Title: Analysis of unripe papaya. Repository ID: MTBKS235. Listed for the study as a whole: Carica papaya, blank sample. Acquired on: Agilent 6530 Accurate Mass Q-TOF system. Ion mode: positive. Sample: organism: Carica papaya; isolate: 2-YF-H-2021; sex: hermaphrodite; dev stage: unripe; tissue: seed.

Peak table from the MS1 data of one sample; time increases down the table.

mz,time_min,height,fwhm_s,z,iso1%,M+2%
128.026,9.87,1.5e3,4,-,-,-
140.954,9.91,1.5e3,11,-,-,-
142.959,9.91,1.2e3,9,-,-,-
223.987,9.93,1.4e3,33,-,-,-
169.050,9.93,1.4e3,6,-,-,-
153.947,9.93,1.3e3,5,-,-,-
153.031,9.95,1.5e3,7,-,-,-
129.021,9.96,1.3e3,11,-,-,-
175.974,10.00,1.7e3,3,-,-,-
158.000,10.01,1.9e3,27,-,-,-
182.979,10.01,1.8e3,8,-,-,-
116.051,10.04,1.2e3,6,-,-,-
185.063,10.04,1.4e3,19,-,-,-
122.963,10.04,2.0e3,116,-,-,-
140.953,10.05,1.4e3,4,-,-,-
130.964,10.06,1.9e3,65,-,-,-
182.977,10.13,1.8e3,5,-,-,-
158.001,10.14,1.6e3,4,-,-,-
142.999,10.16,3.0e3,93,-,-,-
175.975,10.16,1.3e3,10,-,-,-
152.036,10.16,1.6e3,12,-,-,-
254.065,10.17,1.3e3,2,-,-,-
169.050,10.20,1.3e3,7,-,-,-
149.043,10.21,1.3e3,9,-,-,-
129.021,10.22,1.5e3,11,-,-,-
152.038,10.24,1.2e3,1,-,-,-
254.063,10.26,1.2e3,13,-,-,-
133.066,10.27,1.2e3,20,-,-,-
153.031,10.34,1.4e3,29,-,-,-
151.948,10.35,2.5e3,189,-,-,-
223.985,10.37,1.4e3,20,-,-,-
157.998,10.38,1.9e3,3,-,-,-
140.954,10.39,1.6e3,8,-,-,-
140.954,10.45,1.4e3,19,-,-,-
182.978,10.46,2.0e3,15,-,-,-
185.063,10.50,1.3e3,7,-,-,-
129.020,10.51,1.3e3,9,-,-,-
182.977,10.53,1.8e3,16,-,-,-
152.035,10.55,1.5e3,18,-,-,-
223.989,10.55,1.4e3,3,-,-,-
130.964,10.56,1.9e3,94,-,-,-
223.986,10.59,1.5e3,20,-,-,-
153.950,10.60,1.6e3,5,-,-,-
185.063,10.64,1.2e3,4,-,-,-
128.024,10.68,1.7e3,17,-,-,-
129.020,10.69,1.2e3,5,-,-,-
157.964,10.69,1.2e3,17,-,-,-
153.031,10.70,1.4e3,26,-,-,-
175.974,10.71,1.3e3,33,-,-,-
97.968,10.73,3.6e3,223,-,-,-
116.052,10.74,1.2e3,21,-,-,-
129.024,10.75,1.2e3,5,-,-,-
128.951,10.76,1.3e3,7,-,-,-
142.959,10.76,1.2e3,7,-,-,-
169.050,10.83,1.2e3,6,-,-,-
158.000,10.84,2.1e3,46,-,-,-
182.976,10.84,1.8e3,3,-,-,-
142.961,10.84,1.4e3,5,-,-,-
128.951,10.88,1.4e3,10,-,-,-
152.037,10.89,1.3e3,3,-,-,-
153.948,10.90,1.6e3,97,-,-,-
128.950,10.94,1.4e3,16,-,-,-
169.049,10.95,1.2e3,12,-,-,-
140.954,10.95,1.7e3,15,-,-,-
223.987,10.97,1.2e3,8,-,-,-
128.023,10.99,1.5e3,1,-,-,-
129.020,10.99,1.5e3,25,-,-,-
182.978,11.01,2.0e3,16,-,-,-
152.035,11.01,1.6e3,20,-,-,-
175.974,11.02,1.3e3,5,-,-,-
140.956,11.03,1.5e3,10,-,-,-
142.960,11.04,1.2e3,4,-,-,-
158.000,11.06,1.9e3,25,-,-,-
154.964,11.08,1.3e3,6,-,-,-
153.032,11.10,1.6e3,52,-,-,-
96.961,11.11,1.8e3,70,-,-,-
142.999,11.12,2.9e3,92,-,-,-
116.051,11.13,1.3e3,3,-,-,-
66.019,11.14,1.3e3,9,-,-,-
223.986,11.16,1.3e3,16,-,-,-
133.066,11.17,1.5e3,11,-,-,-
129.023,11.20,1.4e3,5,-,-,-
128.951,11.22,1.7e3,9,-,-,-
140.953,11.24,1.6e3,9,-,-,-
175.974,11.27,1.2e3,27,-,-,-
223.985,11.31,1.3e3,3,-,-,-
158.001,11.31,1.5e3,2,-,-,-
116.052,11.32,1.4e3,17,-,-,-
111.009,11.33,2.9e3,180,-,-,-
175.972,11.34,1.2e3,2,-,-,-
182.978,11.34,1.9e3,10,-,-,-
152.037,11.34,1.4e3,3,-,-,-
152.035,11.35,1.6e3,21,-,-,-
142.960,11.36,1.2e3,2,-,-,-
232.977,11.40,1.6e3,35,-,-,-
129.020,11.41,1.3e3,10,-,-,-
140.956,11.44,1.4e3,13,-,-,-
129.019,11.45,1.3e3,3,-,-,-
223.987,11.45,1.3e3,11,-,-,-
68.982,11.46,1.2e3,24,-,-,-
182.979,11.48,1.8e3,2,-,-,-
133.066,11.48,1.5e3,32,-,-,-
152.035,11.48,1.4e3,6,-,-,-
158.000,11.50,1.8e3,7,-,-,-
232.978,11.52,1.6e3,8,-,-,-
140.954,11.53,1.8e3,32,-,-,-
185.062,11.54,1.4e3,12,-,-,-
152.035,11.56,1.5e3,3,-,-,-
182.978,11.57,1.9e3,4,-,-,-
157.999,11.58,1.7e3,4,-,-,-
152.037,11.58,1.4e3,3,-,-,-
186.957,11.60,1.3e3,9,-,-,-
232.979,11.63,1.5e3,4,-,-,-
182.978,11.66,2.3e3,35,-,-,-
157.999,11.67,1.5e3,5,-,-,-
112.006,11.69,3.0e3,136,-,-,-
153.950,11.70,1.6e3,3,-,-,-
158.002,11.72,1.6e3,4,-,-,-
152.036,11.74,1.7e3,33,-,-,-
153.948,11.76,1.9e3,34,-,-,-
158.000,11.78,1.8e3,9,-,-,-
169.050,11.78,1.4e3,20,-,-,-
223.986,11.80,1.4e3,22,-,-,-
232.977,11.81,1.7e3,8,-,-,-
129.020,11.82,1.5e3,15,-,-,-
133.067,11.83,1.4e3,8,-,-,-
175.975,11.85,1.3e3,25,-,-,-
185.063,11.86,1.2e3,9,-,-,-
232.978,11.87,2.0e3,9,-,-,-
133.066,11.87,1.5e3,10,-,-,-
170.047,11.91,1.2e3,6,-,-,-
140.952,11.96,1.4e3,5,-,-,-
140.955,12.01,1.8e3,19,-,-,-
175.975,12.02,1.2e3,19,-,-,-
129.020,12.03,1.4e3,5,-,-,-
199.997,12.04,1.2e3,4,-,-,-
116.053,12.04,1.9e3,28,-,-,-
158.000,12.05,1.6e3,14,-,-,-
153.950,12.06,1.2e3,2,-,-,-
143.958,12.06,1.2e3,7,-,-,-
128.024,12.07,1.7e3,61,-,-,-
149.043,12.08,1.9e3,31,-,-,-
169.050,12.12,1.2e3,17,-,-,-
152.038,12.15,1.6e3,2,-,-,-
158.002,12.16,1.5e3,2,-,-,-
157.999,12.18,1.5e3,2,-,-,-
152.035,12.18,1.3e3,1,-,-,-
128.950,12.21,1.5e3,10,-,-,-
116.052,12.22,1.2e3,3,-,-,-
133.066,12.23,1.6e3,17,-,-,-
153.031,12.26,1.2e3,8,-,-,-
149.043,12.28,2.0e3,8,-,-,-
152.034,12.30,1.7e3,5,-,-,-
140.957,12.31,1.7e3,3,-,-,-
223.986,12.31,1.4e3,4,-,-,-
129.022,12.32,1.2e3,8,-,-,-
232.980,12.33,1.5e3,5,-,-,-
153.950,12.33,1.2e3,2,-,-,-
152.038,12.34,1.4e3,2,-,-,-
116.052,12.35,1.6e3,26,-,-,-
182.980,12.36,2.1e3,4,-,-,-
151.948,12.36,2.0e3,58,-,-,-
140.952,12.36,1.6e3,4,-,-,-
140.956,12.38,1.6e3,3,-,-,-
153.949,12.39,1.4e3,3,-,-,-
175.975,12.39,1.3e3,11,-,-,-
66.019,12.41,1.2e3,14,-,-,-
176.928,12.42,1.4e3,10,-,-,-
128.950,12.42,1.6e3,3,-,-,-
182.979,12.43,1.7e3,2,-,-,-
158.000,12.44,1.7e3,14,-,-,-
96.961,12.44,1.6e3,44,-,-,-
231.168,12.44,1.7e3,7,-,-,-
153.947,12.44,1.5e3,5,-,-,-
133.066,12.45,1.5e3,11,-,-,-
130.964,12.46,1.6e3,7,-,-,-
232.977,12.46,1.4e3,4,-,-,-
152.036,12.46,1.3e3,8,-,-,-
223.988,12.48,1.2e3,4,-,-,-
140.954,12.48,1.7e3,5,-,-,-
151.951,12.49,1.8e3,4,-,-,-
232.980,12.49,1.7e3,3,-,-,-
231.172,12.49,1.3e3,3,-,-,-
158.000,12.50,1.7e3,26,-,-,-
128.953,12.52,1.3e3,4,-,-,-
149.951,12.52,3.3e3,12,-,-,-
182.977,12.53,1.6e3,4,-,-,-
130.967,12.54,1.6e3,2,-,-,-
140.957,12.54,1.5e3,6,-,-,-
111.009,12.54,2.4e3,117,-,-,-
143.000,12.56,2.8e3,13,-,-,-
149.044,12.56,1.9e3,30,-,-,-
153.948,12.57,1.5e3,33,-,-,-
133.067,12.57,1.7e3,12,-,-,-
223.986,12.57,1.4e3,7,-,-,-
232.978,12.58,1.8e3,26,-,-,-
143.000,12.59,2.7e3,26,-,-,-
149.951,12.60,3.2e3,46,-,-,-
140.953,12.60,1.4e3,10,-,-,-
128.950,12.61,1.4e3,21,-,-,-
